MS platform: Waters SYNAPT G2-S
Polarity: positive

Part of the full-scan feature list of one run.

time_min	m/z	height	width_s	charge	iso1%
22.75	385.8470	5.8e2	48	-	-
22.75	309.8658	5.1e2	131	-	-
22.75	297.8340	3.0e2	56	-	-
22.75	310.8709	2.9e2	43	-	-
22.75	403.8068	1.9e2	31	-	-
22.80	295.8726	5.8e2	67	-	-
22.80	170.9782	3.7e2	48	-	-
22.80	280.9062	3.1e2	44	-	-
22.80	407.8161	2.9e2	36	-	-
22.80	302.8865	2.5e2	52	-	-
22.80	385.8055	2.5e2	36	-	-
22.80	332.8473	2.3e2	48	-	-
22.80	266.9145	2.3e2	67	-	-
22.80	194.9369	2.1e2	31	-	-
22.80	492.7776	1.8e2	72	-	-
22.80	413.7974	1.7e2	36	-	-
22.88	244.9102	3.1e2	31	-	-
22.88	397.8356	2.8e2	80	-	-
22.88	357.8091	2.6e2	44	-	-
22.88	260.8891	2.1e2	36	-	-
22.88	309.8611	2.0e2	20	-	-
22.88	302.8194	1.9e2	28	-	-
22.88	274.8855	1.7e2	28	-	-
22.88	424.8998	1.7e2	36	-	-
22.94	367.8273	6.3e2	28	-	-
22.94	350.8893	4.8e2	115	-	-
22.94	257.1485	4.5e2	24	-	-
22.94	302.0783	4.2e2	136	-	-
22.94	282.9024	4.0e2	84	-	-
22.94	179.9900	2.2e2	56	-	-
22.94	338.9024	1.8e2	36	-	-
23.02	308.8666	6.4e2	105	-	-
23.02	311.8381	5.5e2	60	-	-
23.02	301.8454	4.8e2	67	-	-
23.02	345.8548	4.1e2	23	-	-
23.02	412.7653	2.8e2	87	-	-
23.02	418.8761	2.7e2	71	-	-
23.02	310.8705	2.7e2	79	-	-
23.02	397.7936	2.6e2	80	-	-
23.02	263.8652	2.1e2	36	-	-
23.02	441.7832	1.9e2	44	-	-
23.07	470.7925	3.6e2	23	-	-
23.07	369.8260	3.4e2	51	-	-
23.07	369.8384	3.3e2	87	-	-
23.07	193.9333	2.7e2	36	-	-
23.07	170.9280	2.5e2	59	-	-
23.07	405.8465	2.4e2	41	-	-
23.07	226.8984	1.8e2	35	-	-
23.13	149.9069	1.0e3	23	-	-
23.13	318.8588	5.7e2	100	-	-
23.13	396.7938	4.7e2	131	-	-
23.13	354.8676	2.9e2	92	-	-
23.13	191.9180	2.4e2	44	-	-
23.13	368.8290	2.2e2	36	-	-
23.13	234.8851	2.2e2	44	-	-
23.13	319.8205	1.9e2	35	-	-
23.13	507.7788	1.6e2	59	-	-
23.21	307.8565	6.0e2	36	-	-
23.21	264.9004	3.5e2	21	-	-
23.21	196.9140	3.2e2	31	-	-
23.21	375.8473	3.0e2	48	-	-
23.21	331.8444	2.7e2	39	-	-
23.21	216.9386	2.6e2	28	-	-
23.21	226.9041	2.5e2	36	-	-
23.21	389.7786	2.1e2	36	-	-
23.21	361.8204	1.8e2	31	-	-
23.21	381.8197	1.4e2	33	-	-
23.27	262.8563	4.1e2	64	-	-
23.27	312.8430	3.2e2	72	-	-
23.27	317.8186	2.6e2	39	-	-
23.27	370.8315	2.6e2	28	-	-
23.27	411.7568	2.5e2	36	-	-
23.27	377.8491	2.5e2	87	-	-
23.27	468.7542	1.9e2	24	-	-
23.27	255.8749	1.8e2	20	-	-
23.27	315.8764	1.3e2	31	-	-
23.35	295.8682	6.3e2	21	-	-
23.35	318.8526	5.1e2	60	-	-
23.35	258.8870	4.6e2	147	-	-
23.35	385.8062	3.3e2	59	-	-
23.35	370.0544	3.1e2	56	-	-
23.35	230.9562	3.0e2	44	-	-
23.35	281.8631	2.9e2	80	-	-
23.35	391.8163	2.4e2	72	-	-
23.35	462.7820	2.3e2	21	-	-
23.35	268.8707	1.9e2	36	-	-
23.35	424.7917	1.9e2	16	-	-
23.35	409.8108	1.8e2	28	-	-
23.35	449.7829	1.5e2	41	-	-
23.40	385.8426	1.1e3	215	-	-
23.40	263.8706	3.6e2	36	-	-
23.40	376.8522	2.7e2	48	-	-
23.40	362.8189	2.6e2	28	-	-
23.40	284.8794	2.5e2	39	-	-
23.40	197.9074	2.4e2	36	-	-
23.40	262.9245	2.4e2	33	-	-
23.40	186.9004	2.3e2	44	-	-
23.40	242.8837	2.2e2	23	-	-
23.40	278.8978	1.8e2	44	-	-
23.48	367.8319	5.9e2	48	-	-
23.48	270.9086	4.4e2	111	-	-
23.48	280.8687	4.2e2	120	-	-
23.48	269.9065	3.2e2	48	-	-
23.48	323.8295	2.9e2	24	-	-
23.48	329.8763	2.9e2	60	-	-
23.48	294.9368	2.8e2	36	-	-
23.48	347.8432	2.4e2	24	-	-
23.48	289.8629	2.3e2	28	-	-
23.48	411.7676	1.9e2	31	-	-
23.48	346.8488	1.7e2	64	-	-
23.48	376.8218	1.7e2	33	-	-
23.54	140.9594	4.9e2	72	-	-
23.54	267.8799	4.0e2	39	-	-
23.54	290.8635	3.5e2	35	-	-
23.54	137.9873	2.7e2	56	-	-
23.54	418.7770	2.6e2	33	-	-
23.54	251.9092	2.5e2	35	-	-
23.54	296.8689	2.2e2	59	-	-
23.54	266.9131	2.2e2	23	-	-
23.54	198.9313	1.9e2	64	-	-
23.54	387.8381	1.9e2	92	-	-
23.54	394.7959	1.6e2	39	-	-
23.59	347.8551	4.0e2	56	-	-
23.59	206.8999	3.8e2	48	-	-
23.59	411.7948	3.2e2	192	-	-
23.59	305.8662	2.9e2	36	-	-
23.59	437.8200	2.7e2	175	-	-
23.59	347.8112	2.2e2	44	-	-
23.59	297.9059	1.7e2	41	-	-
23.67	230.8912	6.0e2	48	-	-
23.67	297.8363	3.9e2	36	-	-
23.67	336.8609	3.7e2	56	-	-
23.67	248.8826	3.3e2	56	-	-
23.67	246.8622	2.6e2	64	-	-
23.67	576.2361	2.6e2	56	-	-
23.67	286.8816	2.6e2	20	-	-
23.67	174.9374	2.5e2	67	-	-
23.67	187.1255	2.2e2	75	-	-
23.67	484.7609	1.7e2	59	-	-
23.73	257.8826	6.2e2	20	-	-
23.73	399.8033	5.8e2	123	-	-
23.73	136.9321	4.5e2	56	-	-
23.73	239.8746	4.4e2	88	-	-
23.73	402.8038	4.1e2	71	-	-
23.73	227.8864	3.9e2	52	-	-
23.73	355.0696	3.7e2	69	-	-
23.73	192.9439	3.4e2	44	-	-
23.73	172.8615	3.0e2	95	-	-
23.73	170.9260	2.8e2	52	-	-
23.73	302.8927	2.0e2	21	-	-
23.73	297.8766	1.7e2	51	-	-
23.73	195.8877	1.6e2	44	-	-
23.81	218.8674	4.9e2	28	-	-
23.81	156.8916	4.7e2	28	-	-
23.81	350.8238	3.2e2	35	-	-
23.81	392.8242	3.0e2	16	-	-
23.81	196.9140	2.9e2	48	-	-
23.81	362.9294	2.8e2	28	-	-
23.81	408.8543	2.7e2	36	-	-
23.81	268.8761	2.6e2	51	-	-
23.81	407.7869	2.2e2	36	-	-
23.81	381.0790	2.0e2	36	-	-
23.87	339.8286	5.0e2	23	-	-
23.87	289.8582	4.2e2	195	-	-
23.87	391.8124	3.5e2	84	-	-
23.87	235.8729	3.5e2	28	-	-
23.87	295.8323	3.0e2	16	-	-
23.87	316.8695	2.6e2	115	-	-
23.87	288.8664	2.3e2	39	-	-
23.87	438.8310	2.1e2	33	-	-
23.87	194.9368	2.0e2	36	-	-
23.87	322.8359	2.0e2	33	-	-
23.87	422.8562	1.6e2	60	-	-
23.87	428.8717	1.6e2	15	-	-
23.87	454.7942	1.5e2	36	-	-
23.87	333.8726	1.3e2	35	-	-
23.95	282.9063	5.6e2	56	-	-
23.95	309.8636	4.7e2	64	-	-
23.95	381.8241	3.1e2	31	-	-
23.95	264.8979	3.0e2	24	-	-
23.95	379.7914	2.2e2	92	-	-
23.95	280.9082	2.0e2	31	-	-
23.95	300.8845	2.0e2	39	-	-
23.95	332.9480	1.7e2	33	-	-
23.95	425.7974	1.7e2	36	-	-
24.00	424.8975	3.3e2	33	-	-
24.00	408.7874	2.5e2	48	-	-
24.00	470.7961	2.5e2	41	-	-
24.00	189.9467	2.3e2	23	-	-
24.00	168.9182	2.1e2	31	-	-
24.00	222.9086	2.1e2	39	-	-
24.00	178.1241	2.1e2	31	-	-
24.00	389.8055	2.0e2	23	-	-
24.00	245.8866	2.0e2	36	-	-
24.00	341.8472	1.9e2	24	-	-
24.00	584.7127	1.4e2	28	-	-
24.06	360.8896	5.1e2	75	-	-
24.06	234.8650	4.3e2	59	-	-
24.06	318.8608	3.3e2	36	-	-
24.06	266.9172	2.8e2	51	-	-
24.06	462.2732	2.6e2	41	-	-
24.06	375.8474	2.4e2	44	-	-
24.06	179.9915	2.2e2	39	-	-
24.06	235.8684	2.0e2	28	-	-
24.06	218.8940	2.0e2	84	-	-
24.06	236.9050	1.9e2	52	-	-
24.14	367.8011	2.2e2	51	-	-
24.14	429.7668	2.0e2	39	-	-
24.14	392.8221	1.9e2	36	-	-
24.14	266.8580	1.8e2	21	-	-
24.20	181.9331	7.8e2	95	-	-
24.20	149.0232	4.7e2	84	-	-
24.20	230.9290	2.7e2	39	-	-
24.20	232.8918	2.0e2	31	-	-
24.20	409.7881	1.6e2	56	-	-
24.27	184.8844	7.2e2	84	-	-
24.27	239.8784	4.2e2	41	-	-
24.27	229.1393	2.8e2	36	-	-
24.27	263.8611	2.5e2	36	-	-
24.27	461.7681	2.3e2	28	-	-
24.27	424.7954	2.2e2	33	-	-
24.33	367.8268	4.3e2	41	-	-
24.33	258.8852	3.4e2	20	-	-
24.33	193.9345	3.1e2	39	-	-
24.33	186.9007	2.8e2	28	-	-
24.33	262.9247	2.7e2	31	-	-
24.33	194.9323	2.6e2	43	-	-
24.33	487.7598	2.2e2	28	-	-
24.33	218.9372	2.0e2	31	-	-
24.33	153.9119	2.0e2	20	-	-
24.33	235.1697	2.0e2	61	-	-
24.41	328.8765	9.5e2	118	1	23
24.41	412.7983	4.0e2	88	-	-
24.41	341.8381	2.3e2	28	-	-
24.41	273.8573	2.2e2	31	-	-
24.41	280.9041	1.8e2	48	-	-
24.47	192.9302	3.6e2	28	-	-
24.47	203.0527	3.2e2	61	-	-
24.47	269.9064	2.9e2	20	-	-
24.47	477.7787	2.4e2	31	-	-
24.47	371.8361	1.6e2	31	-	-
24.52	213.8880	3.4e2	88	-	-
24.52	188.9374	2.6e2	67	-	-
24.52	260.8834	2.4e2	36	-	-
24.60	318.8536	6.1e2	24	-	-
24.60	425.7923	2.4e2	24	-	-
24.60	664.1716	2.3e2	23	-	-
24.60	170.0966	1.8e2	39	-	-
24.60	445.8017	1.8e2	36	-	-
24.66	152.9797	2.6e2	92	-	-
24.66	242.8832	2.3e2	33	-	-
